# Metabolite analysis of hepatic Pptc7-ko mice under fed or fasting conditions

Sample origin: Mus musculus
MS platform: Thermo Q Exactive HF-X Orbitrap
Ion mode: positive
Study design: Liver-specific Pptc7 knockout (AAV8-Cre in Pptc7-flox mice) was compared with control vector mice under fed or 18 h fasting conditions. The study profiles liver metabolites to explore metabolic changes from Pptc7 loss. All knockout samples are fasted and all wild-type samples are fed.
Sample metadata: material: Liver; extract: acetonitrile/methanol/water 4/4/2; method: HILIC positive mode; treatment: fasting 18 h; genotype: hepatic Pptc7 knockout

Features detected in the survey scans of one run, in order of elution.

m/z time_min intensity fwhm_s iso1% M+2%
457.7598 9.15 2.9e5 9 - -
245.1492 9.15 2.7e5 4 - -
122.0713 9.16 1.6e6 5 7 -
144.0476 9.16 5.9e5 5 - -
686.6373 9.16 3.2e5 7 69 -
188.1754 9.17 7.3e5 26 - -
177.1343 9.18 2.4e6 6 - -
458.0943 9.18 2.8e5 6 - -
274.1641 9.19 3.4e5 4 - -
218.1496 9.20 6.8e5 5 - -
191.0399 9.20 5.6e5 4 - -
211.0120 9.20 3.8e5 12 - -
217.1655 9.21 4.8e5 5 - -
686.1359 9.21 3.6e5 7 - -
119.0834 9.22 1.9e6 6 7 -
251.1959 9.22 5.5e5 4 - -
102.0553 9.22 5.2e5 55 - -
203.0763 9.22 4.8e5 5 - -
355.0479 9.22 3.2e5 6 - -
162.0498 9.23 3.3e6 7 6 -
235.1648 9.23 2.9e6 4 13 -
216.0540 9.23 1.7e6 5 - -
298.0569 9.23 1.2e6 6 - -
279.0624 9.23 8.6e5 7 - -
222.0707 9.23 8.1e5 5 - -
241.1028 9.23 8.1e5 5 - -
320.0388 9.23 7.6e5 7 - -
141.0650 9.23 6.2e5 5 - -
263.0846 9.23 5.2e5 7 28 -
273.1206 9.23 3.8e5 3 - -
333.1326 9.23 3.3e5 3 - -
820.5225 9.23 3.1e5 5 - -
182.0253 9.23 3.0e5 56 - -
117.4346 9.23 2.7e5 3 - -
118.4011 9.24 8.3e5 7 - -
117.7726 9.24 8.3e5 7 - -
132.1381 9.24 7.8e5 8 - -
159.1125 9.24 7.3e5 6 - -
200.0764 9.24 6.0e5 5 - -
124.0241 9.24 5.8e5 29 - -
380.0595 9.24 5.7e5 6 - -
374.0428 9.24 3.4e5 3 - -
304.0614 9.24 2.9e5 4 - -
140.4748 9.24 2.8e5 4 - -
339.0705 9.24 2.7e5 5 - -
139.0177 9.25 1.0e6 62 - -
140.0016 9.26 3.1e6 60 - -
200.0227 9.26 1.2e6 44 - -
180.0864 9.26 6.3e5 29 - -
282.0792 9.26 4.2e5 6 - -
167.0482 9.27 2.2e6 57 - -
185.0211 9.27 8.7e5 58 - -
263.0608 9.27 6.7e5 15 - -
183.0243 9.27 3.0e5 52 - -
320.0645 9.28 6.5e5 16 - -
104.1266 9.29 8.3e5 12 - -
104.1633 9.29 6.2e5 3 - -
103.8476 9.31 1.1e6 5 - -
279.0382 9.32 1.3e6 13 11 -
138.0548 9.32 9.4e5 4 - -
160.0367 9.32 4.2e5 5 - -
203.0523 9.33 1.1e6 7 - -
184.0452 9.33 4.5e5 44 - -
380.2550 9.33 3.5e5 5 - -
184.0027 9.33 3.4e5 17 - -
862.5518 9.33 3.2e5 10 58 -
104.0376 9.35 3.1e6 7 - -
103.5676 9.35 3.9e5 6 - -
104.6513 9.35 3.8e5 4 - -
104.0397 9.36 1.6e6 4 - -
104.3678 9.36 1.1e6 12 - -
103.8477 9.36 9.5e5 5 - -
240.1202 9.38 1.2e6 5 14 -
85.0289 9.38 3.0e5 6 - -
681.4823 9.38 2.9e5 43 - -
282.0130 9.39 4.6e5 51 - -
202.0683 9.39 2.6e5 14 - -
136.0756 9.40 1.6e6 5 - -
339.0171 9.40 1.1e6 53 - -
165.0542 9.40 1.0e6 5 - -
123.0440 9.40 4.6e5 4 - -
226.0453 9.40 2.9e5 6 - -
104.0514 9.41 5.5e5 3 - -
241.0491 9.42 1.1e6 53 11 -
207.0788 9.43 3.3e5 10 - -
104.1761 9.44 2.7e6 4 5 -
104.0401 9.44 8.3e5 4 - -
778.5341 9.44 2.9e5 10 - -
86.0969 9.45 1.6e6 21 - -
446.3105 9.45 2.7e5 4 - -
130.0498 9.47 2.0e6 5 - -
233.0505 9.47 8.7e5 5 - -
162.0758 9.47 6.1e5 30 - -
172.0601 9.47 5.6e5 5 - -
171.0761 9.47 4.3e5 5 - -
84.0449 9.47 3.9e5 6 - -
139.1228 9.47 3.5e5 51 - -
138.0578 9.47 3.4e5 26 - -
260.1488 9.48 3.0e6 6 13 -
84.0812 9.48 1.2e6 5 - -
174.0498 9.48 7.3e5 4 - -
269.0804 9.48 3.6e5 6 - -
291.0621 9.48 2.7e5 4 - -
122.0812 9.49 1.9e6 4 - -
106.0865 9.54 8.9e5 8 - -
119.0815 9.56 4.4e5 7 - -
240.0950 9.59 2.2e6 5 - -
218.1131 9.59 1.7e6 5 8 -
201.0866 9.59 1.5e6 5 10 -
159.0762 9.59 5.3e5 5 - -
69.0453 9.59 2.7e5 8 - -
262.0770 9.60 2.9e5 6 - -
688.1549 9.63 1.1e6 4 28 9
710.1369 9.63 3.2e5 4 24 -
124.0869 9.64 9.6e5 25 - -
74.0970 9.67 1.7e6 43 - -
225.2069 9.67 9.3e5 40 17 -
128.9535 9.67 5.6e5 19 - -
201.1958 9.67 4.0e5 32 - -
100.0872 9.67 6.2e5 23 - -
220.0689 9.70 3.2e5 7 - -
455.1256 9.71 4.6e5 4 - -
101.0713 9.71 4.1e5 16 - -
163.0475 9.71 4.1e5 5 - -
164.1279 9.71 3.9e5 9 - -
437.1919 9.71 3.6e5 26 - -
174.1234 9.72 2.1e6 6 8 -
148.0342 9.72 1.1e6 10 6 -
95.0607 9.72 8.0e5 7 - -
158.1285 9.72 7.0e5 7 - -
136.0867 9.72 3.0e5 5 - -
138.0550 9.73 1.3e6 9 - -
378.1321 9.73 4.6e5 5 13 -
685.4344 9.74 8.7e5 20 49 14
160.0340 9.77 2.0e6 4 - -
255.0646 9.77 8.0e5 5 12 -
277.0466 9.77 4.3e5 5 - -
214.0381 9.77 3.9e5 5 - -
157.0969 9.78 1.6e6 5 8 -
778.5137 9.79 9.8e5 5 54 -
227.0068 9.79 7.9e5 5 - -
228.0861 9.79 5.9e5 6 - -
298.1062 9.79 3.4e5 3 - -
220.9985 9.79 3.2e5 4 - -
530.2738 9.79 2.6e5 6 - -
181.0081 9.80 4.7e5 8 - -
418.2789 9.80 3.0e5 5 - -
804.5501 9.82 8.0e5 6 - -
473.2640 9.82 4.2e5 23 36 -
132.0654 9.82 3.2e5 5 - -
179.1176 9.82 2.9e5 20 - -
155.0424 9.83 1.6e6 5 - -
721.5060 9.83 1.6e6 16 49 13
105.0742 9.83 1.3e6 3 - -
372.2374 9.83 1.1e6 6 19 -
145.0969 9.83 6.9e5 6 - -
221.0030 9.83 4.7e5 5 - -
173.0918 9.83 3.9e5 10 - -
766.5154 9.83 3.6e5 3 42 -
288.2528 9.83 3.4e5 23 - -
80.0500 9.83 3.3e5 7 - -
211.0119 9.83 3.1e5 10 - -
133.0607 9.83 3.1e5 5 - -
426.3569 9.83 2.9e5 20 - -
143.0813 9.84 2.0e6 5 7 -
123.0553 9.85 1.1e6 8 6 -
113.1075 9.87 3.4e5 41 - -
86.0969 9.89 1.2e6 17 - -
978.3185 9.89 8.0e5 4 38 14
116.1071 9.89 4.9e5 31 - -
111.0918 9.89 4.8e5 38 - -
144.9820 9.90 1.4e6 8 6 43
190.0254 9.90 1.2e6 4 - -
976.3038 9.90 1.0e6 3 41 -
124.0869 9.90 1.0e6 13 7 -
101.0713 9.90 5.4e5 8 - -
129.1021 9.90 4.1e5 34 - -
288.2891 9.90 3.8e5 33 - -
120.0808 9.90 3.4e5 20 - -
416.2635 9.90 3.2e5 6 16 -
153.0326 9.91 8.0e5 5 - -
100.0873 9.91 7.3e5 15 - -
261.1441 9.91 5.7e5 5 - -
320.2062 9.91 4.8e5 11 - -
974.2875 9.93 2.9e5 5 43 -
241.0291 9.94 1.1e6 7 7 -
274.2735 9.94 7.8e5 33 - -
950.2881 9.94 4.8e5 4 34 -
111.0555 9.94 4.7e5 13 - -
708.5113 9.94 4.3e5 16 53 -
460.2686 9.94 3.7e5 15 - -
176.1642 9.95 1.5e6 18 - -
241.1542 9.95 4.1e5 29 - -
318.2997 9.95 2.8e5 36 - -
291.1045 9.95 2.8e5 6 - -
157.1697 9.95 2.7e5 19 - -
258.0639 9.95 2.7e5 7 - -
186.1122 9.96 1.2e6 6 10 -
247.0573 9.96 8.1e5 5 - -
230.2474 9.96 5.1e5 29 - -
403.0669 9.96 3.8e5 3 - -
261.1259 9.96 3.4e5 3 - -
157.0606 9.97 2.1e6 13 - -
356.2061 9.97 1.6e6 4 19 -
381.0850 9.97 1.3e6 3 14 -
302.1416 9.97 6.4e5 5 15 -
138.0548 9.97 4.8e5 15 - -
414.2480 9.97 4.5e5 5 19 -
406.1312 9.97 3.0e5 6 - -
360.2374 9.97 2.9e5 7 20 -
229.1543 9.97 2.6e5 37 - -
808.1453 9.98 1.6e6 4 37 7
148.0966 9.98 1.5e6 5 8 -
132.0767 9.98 1.2e6 5 - -
117.0660 9.98 2.7e5 5 - -
136.0616 9.99 3.2e6 5 5 -
588.1095 9.99 2.1e6 4 20 5
211.1049 9.99 1.4e6 5 10 -
315.1081 9.99 9.2e5 3 14 -
100.0761 9.99 7.3e5 5 - -
830.1271 9.99 5.9e5 4 34 -
101.0713 9.99 5.5e5 7 - -
84.0812 9.99 5.1e5 5 - -
610.0914 9.99 4.3e5 4 - -
922.2571 9.99 3.6e5 3 - -
126.0914 9.99 2.9e5 5 - -
232.1539 10.00 6.9e5 8 12 -
183.0431 10.00 5.2e5 4 - -
364.1166 10.00 3.5e5 5 - -
134.0810 10.01 4.2e5 5 - -
69.0453 10.03 3.5e5 27 - -
90.0918 10.04 4.6e5 33 - -
111.0555 10.04 3.1e5 2 - -
143.0813 10.05 2.6e6 6 8 -
190.1183 10.05 2.3e6 4 - -
164.0737 10.05 2.0e6 6 8 -
147.0472 10.05 1.6e6 6 - -
102.0916 10.05 1.1e6 7 - -
108.0115 10.05 8.9e5 2 - -
305.0466 10.05 8.8e5 4 - -
358.2946 10.05 6.6e5 5 23 -
368.0938 10.05 5.6e5 5 - -
130.1589 10.05 4.5e5 34 - -
420.0141 10.05 3.8e5 4 - -
358.2217 10.06 3.5e6 4 24 -
138.0579 10.06 1.2e6 21 - -
220.1176 10.06 3.0e5 6 - -
161.0918 10.07 3.5e6 3 7 -
212.0947 10.07 2.8e6 25 - -
246.0215 10.07 1.1e6 5 - -
127.0502 10.07 8.6e5 2 - -
476.2279 10.07 8.5e5 2 - -
163.9776 10.07 6.8e5 9 - -
144.0653 10.07 6.7e5 4 - -
147.0220 10.07 6.2e5 3 - -
290.1591 10.07 3.0e5 3 - -
307.0952 10.07 3.0e5 4 - -
894.2256 10.07 3.0e5 3 - -
191.1022 10.07 2.9e5 3 - -
134.0810 10.08 2.8e6 4 - -
125.9295 10.08 2.0e6 5 - -
234.0764 10.08 1.9e6 2 - -
126.1133 10.08 1.8e6 3 - -
203.9320 10.08 1.1e6 2 - -
162.0758 10.08 5.2e5 13 - -
413.9970 10.08 5.1e5 9 - -
395.0241 10.08 4.9e5 6 - -
824.5916 10.08 4.6e5 6 - -
585.5546 10.08 3.2e5 2 - -
250.0508 10.08 2.8e5 4 - -
189.0302 10.09 1.5e6 6 - -
302.0865 10.09 1.0e6 3 - -
648.0617 10.09 8.9e5 7 30 -
273.0178 10.09 6.3e5 6 - -
354.0782 10.09 5.3e5 3 - -
191.0398 10.09 5.2e5 5 - -
183.0431 10.09 4.9e5 2 - -
270.0096 10.09 4.3e5 6 - -
180.0863 10.09 3.6e5 3 - -
637.0699 10.09 3.0e5 2 - -
212.9914 10.09 2.6e5 2 - -
203.9351 10.10 8.3e5 2 - -
780.5499 10.11 3.2e6 5 - -
758.5681 10.11 3.0e6 18 - -
463.9781 10.11 2.4e6 2 - -
804.5493 10.11 1.3e6 4 - -
393.0768 10.11 1.2e6 4 - -
879.1063 10.11 9.9e5 4 61 -
525.0433 10.11 8.3e5 8 - -
169.0524 10.11 7.8e5 6 - -
808.5795 10.11 7.6e5 6 - -
760.5801 10.11 7.2e5 10 - -
171.9814 10.11 6.9e5 2 - -
784.5811 10.11 5.9e5 12 - -
887.0980 10.11 5.7e5 2 - -
400.0284 10.11 5.7e5 6 - -
168.0477 10.11 5.7e5 7 - -
823.1134 10.11 5.6e5 4 - -
884.6212 10.11 5.1e5 4 88 -
255.0278 10.11 4.6e5 2 - -
643.1058 10.11 4.5e5 4 - -
829.5531 10.11 4.1e5 5 - -
130.0219 10.11 3.9e5 6 - -
539.0203 10.11 3.4e5 6 - -
822.1146 10.13 6.6e5 4 - -
948.1275 10.13 5.6e5 4 63 -
751.5958 10.13 4.7e5 5 - -
100.1118 10.13 4.0e5 7 - -
332.1445 10.13 3.4e5 3 - -
110.0075 10.13 2.9e5 6 - -
813.6009 10.13 1.3e6 4 61 -
688.5870 10.13 1.2e6 4 61 -
699.5769 10.13 6.0e5 5 - -
893.1353 10.13 4.7e5 4 - -
939.1162 10.13 4.7e5 5 136 -
127.0188 10.15 3.5e6 6 - -
518.0916 10.15 3.3e6 5 - -
630.0717 10.15 9.1e5 5 - -
149.0377 10.15 8.0e5 7 - -
168.0449 10.15 6.5e5 8 - -
877.6076 10.15 5.7e5 5 - -
80.9643 10.15 5.4e5 6 - -
505.0583 10.15 5.4e5 4 - -
295.1284 10.15 4.3e5 5 - -
350.1011 10.15 1.5e6 4 - -
126.3689 10.15 1.3e6 6 - -
125.6762 10.15 1.3e6 6 - -
129.0210 10.15 1.0e6 6 - -
203.4111 10.16 1.5e6 6 - -
204.8381 10.16 1.2e6 7 - -
407.2382 10.16 8.5e5 2 - -
663.1177 10.17 1.8e6 3 - -
413.0887 10.17 1.7e6 4 - -
538.1031 10.17 7.2e5 3 - -
330.0094 10.17 7.0e5 9 - -
202.6434 10.17 5.3e5 5 - -
145.0493 10.18 3.3e6 9 10 -
144.1017 10.18 2.8e6 10 12 -
102.0913 10.18 8.9e5 3 - -
266.0547 10.18 8.4e5 4 - -
252.0534 10.18 7.8e5 4 - -
560.0851 10.18 6.9e5 4 - -
282.0998 10.18 6.1e5 8 - -
106.0865 10.19 2.3e6 2 - -
126.0549 10.19 1.9e6 8 - -
105.1105 10.20 1.3e6 4 - -
596.0757 10.20 6.9e5 4 - -
861.1602 10.20 3.0e5 3 - -
185.9597 10.21 2.9e6 3 - -
168.0323 10.21 2.6e6 5 - -
203.9320 10.21 2.5e6 4 - -
204.3119 10.21 2.1e6 5 - -
780.5506 10.21 2.1e6 3 43 -
463.9784 10.21 1.9e6 4 - -
575.1412 10.21 1.8e6 4 26 -
367.1494 10.21 1.7e6 5 - -
332.9557 10.21 1.6e6 3 - -
479.9518 10.21 1.1e6 4 - -
148.0966 10.21 1.1e6 4 - -
804.5497 10.21 7.8e5 4 37 -
596.2159 10.21 5.6e5 3 - -
161.0919 10.21 5.4e5 4 - -
326.0304 10.21 3.4e5 4 - -
167.1541 10.21 3.0e5 36 - -
259.0919 10.23 1.7e6 3 - -
346.2219 10.23 1.5e6 5 18 -
332.0380 10.23 5.7e5 4 - -
88.0220 10.23 3.4e5 5 - -
134.0269 10.23 2.9e5 3 - -
496.3390 10.23 2.8e5 3 - -
74.0970 10.23 1.4e6 4 - -
248.4016 10.23 6.1e5 6 - -
247.8929 10.23 4.6e5 3 - -
139.1227 10.23 3.3e5 30 - -
390.2477 10.23 2.9e5 4 - -
337.1071 10.23 2.8e5 5 - -
134.1174 10.25 2.2e6 33 - -
542.0677 10.25 1.0e6 5 20 -
146.0186 10.25 6.4e5 25 - -
189.0755 10.25 4.6e5 7 - -
407.1098 10.25 4.6e5 5 - -
102.0916 10.26 1.2e6 8 - -
249.1463 10.26 8.6e5 3 - -
126.1024 10.26 5.2e5 3 - -
680.4787 10.26 4.7e5 19 - -
107.0898 10.26 2.7e5 13 - -
165.0507 10.27 1.6e6 26 - -
130.0860 10.27 1.5e6 3 - -
74.0970 10.27 1.4e6 20 - -
274.2735 10.27 8.1e5 30 - -
222.0045 10.27 5.7e5 7 - -
270.1307 10.27 3.9e5 4 - -
105.0426 10.28 3.1e6 6 - -
104.0708 10.28 1.7e6 3 - -
104.9925 10.28 1.2e6 22 - -
852.1784 10.28 9.4e5 4 39 -
140.0016 10.28 6.4e5 17 - -
232.1539 10.28 3.5e5 17 - -
120.0474 10.28 3.4e5 6 - -
441.9962 10.28 3.3e5 5 - -
